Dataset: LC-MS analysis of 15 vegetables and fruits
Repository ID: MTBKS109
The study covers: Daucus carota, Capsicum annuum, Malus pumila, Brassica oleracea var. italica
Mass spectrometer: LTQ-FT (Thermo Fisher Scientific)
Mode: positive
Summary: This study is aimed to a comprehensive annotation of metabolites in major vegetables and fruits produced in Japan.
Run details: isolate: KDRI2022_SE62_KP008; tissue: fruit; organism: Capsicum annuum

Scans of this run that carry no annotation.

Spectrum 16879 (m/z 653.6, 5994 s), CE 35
```text
	201.0 [202]
	333.3 [98]
	369.4 [155]
	371.4 [94]
	383.3 [714]
	385.3 [110]
	389.1 [150]
	401.2 [205]
	403.3 [115]
	453.3 [93]
	579.3 [163]
	599.4 [176]
	635.3 [1000]
	636.6 [91]
```

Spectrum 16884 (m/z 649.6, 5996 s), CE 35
```text
	245.2 [78]
	263.2 [79]
	311.2 [94]
	323.3 [125]
	351.2 [202]
	355.1 [33]
	367.3 [54]
	369.3 [280]
	397.2 [27]
	575.5 [1000]
	589.2 [28]
	592.6 [107]
	593.3 [393]
	631.4 [140]
```

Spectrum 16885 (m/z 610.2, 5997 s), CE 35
```text
	221.0 [75]
	267.0 [264]
	268.0 [116]
	269.1 [136]
	281.1 [123]
	282.0 [69]
	283.0 [58]
	285.0 [42]
	355.1 [930]
	356.0 [752]
	357.0 [1000]
	371.0 [41]
	372.0 [56]
	372.9 [38]
```

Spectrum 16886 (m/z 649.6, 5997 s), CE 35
```text
	245.2 [88]
	264.4 [63]
	311.3 [127]
	312.0 [68]
	351.2 [120]
	369.3 [537]
	370.2 [211]
	575.6 [440]
	576.5 [1000]
	593.2 [208]
	594.2 [290]
	614.5 [82]
	631.9 [122]
	632.7 [319]
```

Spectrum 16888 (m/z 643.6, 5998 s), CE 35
```text
	236.3 [39]
	308.2 [73]
	335.4 [1000]
	336.4 [408]
	405.4 [61]
	408.3 [39]
	566.5 [50]
	583.4 [117]
	585.9 [35]
	597.6 [83]
	599.4 [37]
	607.5 [69]
	625.1 [184]
	625.8 [134]
```

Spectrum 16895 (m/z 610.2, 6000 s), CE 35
```text
	221.0 [49]
	267.0 [182]
	281.1 [85]
	284.9 [40]
	355.0 [1000]
	371.0 [41]
	577.0 [21]
```

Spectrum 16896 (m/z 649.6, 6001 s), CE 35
```text
	245.2 [73]
	263.2 [68]
	311.2 [100]
	323.2 [69]
	351.2 [100]
	352.2 [91]
	369.3 [297]
	370.4 [204]
	575.5 [606]
	576.6 [1000]
	592.6 [106]
	593.4 [252]
	594.3 [188]
	632.5 [300]
```

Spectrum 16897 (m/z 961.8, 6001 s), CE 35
```text
	373.2 [46]
	429.4 [53]
	625.5 [1000]
	642.4 [142]
	643.1 [276]
	644.1 [21]
	666.1 [23]
	887.9 [119]
```

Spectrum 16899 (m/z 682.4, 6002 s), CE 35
```text
	311.3 [31]
	335.4 [30]
	351.2 [39]
	383.3 [41]
	401.2 [1000]
	417.6 [43]
	430.3 [49]
	449.8 [35]
	625.4 [35]
	632.5 [30]
	646.8 [115]
	647.5 [54]
	663.5 [222]
	664.6 [143]
```

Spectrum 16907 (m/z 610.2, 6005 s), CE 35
```text
	221.1 [53]
	267.0 [211]
	281.1 [98]
	285.0 [32]
	355.1 [1000]
	371.0 [47]
	415.0 [20]
```

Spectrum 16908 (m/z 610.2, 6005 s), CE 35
```text
	221.0 [56]
	222.0 [25]
	251.0 [24]
	267.0 [181]
	268.0 [82]
	281.0 [113]
	282.1 [56]
	284.9 [25]
	355.0 [1000]
	356.0 [644]
	370.9 [50]
	372.0 [34]
	592.5 [22]
```

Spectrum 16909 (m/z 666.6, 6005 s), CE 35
```text
	287.0 [1000]
	311.2 [579]
	328.3 [322]
	329.1 [236]
	330.3 [251]
	356.1 [228]
	357.1 [194]
	534.9 [350]
	592.8 [338]
	610.4 [264]
	625.5 [300]
	648.2 [882]
	649.1 [952]
	650.6 [223]
```

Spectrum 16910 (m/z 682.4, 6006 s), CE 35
```text
	238.9 [35]
	247.2 [32]
	383.2 [27]
	401.1 [1000]
	431.0 [43]
	508.9 [32]
	608.3 [29]
	615.5 [29]
	632.6 [47]
	645.8 [29]
	647.1 [79]
	652.3 [25]
	663.5 [145]
	664.5 [115]
```

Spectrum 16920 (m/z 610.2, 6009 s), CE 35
```text
	221.1 [53]
	267.0 [208]
	281.0 [98]
	285.0 [27]
	355.0 [1000]
	371.0 [51]
	415.1 [21]
	576.9 [20]
```

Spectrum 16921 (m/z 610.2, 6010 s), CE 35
```text
	221.0 [67]
	222.1 [27]
	250.9 [26]
	267.0 [203]
	268.0 [125]
	281.0 [115]
	282.0 [75]
	284.9 [23]
	355.0 [1000]
	356.0 [843]
	370.9 [55]
	371.9 [40]
	577.9 [32]
	593.7 [26]
```

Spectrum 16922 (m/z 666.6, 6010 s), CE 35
```text
	287.0 [898]
	311.3 [456]
	329.4 [220]
	330.2 [216]
	358.1 [532]
	392.5 [171]
	535.2 [545]
	580.2 [162]
	610.4 [245]
	620.3 [344]
	630.8 [270]
	631.5 [284]
	648.3 [1000]
	649.3 [682]
```

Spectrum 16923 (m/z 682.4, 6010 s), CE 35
```text
	197.0 [36]
	324.5 [44]
	401.1 [1000]
	411.5 [47]
	429.7 [54]
	430.3 [77]
	534.9 [39]
	547.3 [61]
	552.3 [35]
	622.6 [42]
	647.0 [80]
	650.0 [44]
	663.6 [270]
	664.7 [243]
```

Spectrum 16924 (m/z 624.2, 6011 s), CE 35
```text
	267.1 [242]
	307.3 [83]
	345.1 [93]
	355.0 [926]
	371.7 [126]
	389.6 [90]
	468.8 [80]
	550.3 [94]
	563.3 [354]
	564.5 [193]
	567.6 [78]
	575.0 [92]
	605.5 [1000]
	606.5 [386]
```

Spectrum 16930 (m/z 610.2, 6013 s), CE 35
```text
	221.0 [66]
	222.0 [34]
	267.0 [231]
	268.0 [156]
	281.0 [109]
	282.0 [68]
	284.9 [38]
	355.1 [890]
	356.0 [1000]
	370.9 [39]
	371.9 [60]
	415.0 [22]
	578.0 [35]
	593.7 [38]
```

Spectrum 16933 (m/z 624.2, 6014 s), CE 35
```text
	221.1 [110]
	281.2 [93]
	285.1 [88]
	287.0 [74]
	355.1 [747]
	443.5 [92]
	549.2 [78]
	563.3 [184]
	580.9 [111]
	587.4 [268]
	588.3 [122]
	592.4 [225]
	605.3 [1000]
	606.3 [373]
```

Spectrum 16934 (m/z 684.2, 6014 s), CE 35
```text
	221.1 [31]
	251.0 [20]
	267.0 [34]
	281.0 [34]
	325.1 [64]
	341.1 [514]
	355.0 [190]
	358.8 [56]
	402.2 [24]
	429.0 [1000]
	625.4 [51]
	642.6 [33]
	665.3 [33]
```

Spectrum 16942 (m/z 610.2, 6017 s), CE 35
```text
	221.0 [87]
	267.0 [252]
	268.0 [139]
	269.0 [146]
	281.0 [108]
	282.1 [75]
	283.1 [74]
	355.1 [986]
	356.1 [989]
	357.1 [1000]
	371.0 [49]
	372.0 [54]
	373.0 [49]
	578.9 [49]
```

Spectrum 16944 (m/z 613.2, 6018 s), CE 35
```text
	267.0 [185]
	268.0 [145]
	269.1 [164]
	270.1 [87]
	281.1 [103]
	282.1 [81]
	283.1 [108]
	305.4 [68]
	355.1 [470]
	356.0 [849]
	357.1 [1000]
	358.1 [891]
	579.7 [68]
	594.7 [71]
```

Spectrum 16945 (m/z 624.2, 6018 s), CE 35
```text
	267.1 [240]
	329.1 [161]
	355.1 [1000]
	371.1 [437]
	550.4 [209]
	553.1 [205]
	563.4 [237]
	564.5 [176]
	574.7 [175]
	577.9 [219]
	591.2 [161]
	592.4 [152]
	605.4 [1000]
	606.5 [609]
```

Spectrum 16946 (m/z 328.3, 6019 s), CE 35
```text
	249.1 [30]
	250.2 [53]
	282.3 [1000]
	292.2 [25]
	310.1 [462]
	328.1 [21]
```

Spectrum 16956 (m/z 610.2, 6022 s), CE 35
```text
	221.1 [73]
	267.0 [256]
	268.0 [121]
	269.0 [161]
	281.1 [127]
	282.1 [67]
	283.1 [65]
	284.9 [39]
	355.1 [880]
	356.1 [820]
	357.1 [1000]
	372.1 [63]
	373.0 [53]
	579.0 [39]
```

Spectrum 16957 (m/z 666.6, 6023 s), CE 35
```text
	287.1 [887]
	288.0 [160]
	389.3 [160]
	419.2 [134]
	429.3 [192]
	535.1 [784]
	536.4 [116]
	600.6 [115]
	609.4 [135]
	621.4 [253]
	625.6 [152]
	648.9 [153]
	649.5 [1000]
	650.5 [181]
```

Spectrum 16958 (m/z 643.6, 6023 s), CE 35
```text
	284.3 [35]
	308.2 [67]
	335.4 [1000]
	336.4 [294]
	372.2 [30]
	555.4 [54]
	583.1 [90]
	585.2 [45]
	597.4 [60]
	608.2 [50]
	609.3 [37]
	611.5 [41]
	625.3 [209]
	626.4 [66]
```

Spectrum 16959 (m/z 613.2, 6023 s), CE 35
```text
	221.0 [58]
	267.0 [135]
	268.0 [123]
	269.0 [150]
	281.1 [63]
	282.0 [79]
	283.2 [72]
	305.4 [61]
	355.1 [363]
	356.0 [642]
	357.0 [1000]
	358.1 [745]
	580.0 [64]
	594.5 [50]
```

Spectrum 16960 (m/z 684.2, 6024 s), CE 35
```text
	221.1 [25]
	251.0 [28]
	267.0 [58]
	281.1 [27]
	325.1 [66]
	341.0 [514]
	355.1 [201]
	358.6 [77]
	429.0 [1000]
	625.4 [74]
	642.7 [37]
	665.6 [48]
	666.6 [26]
```
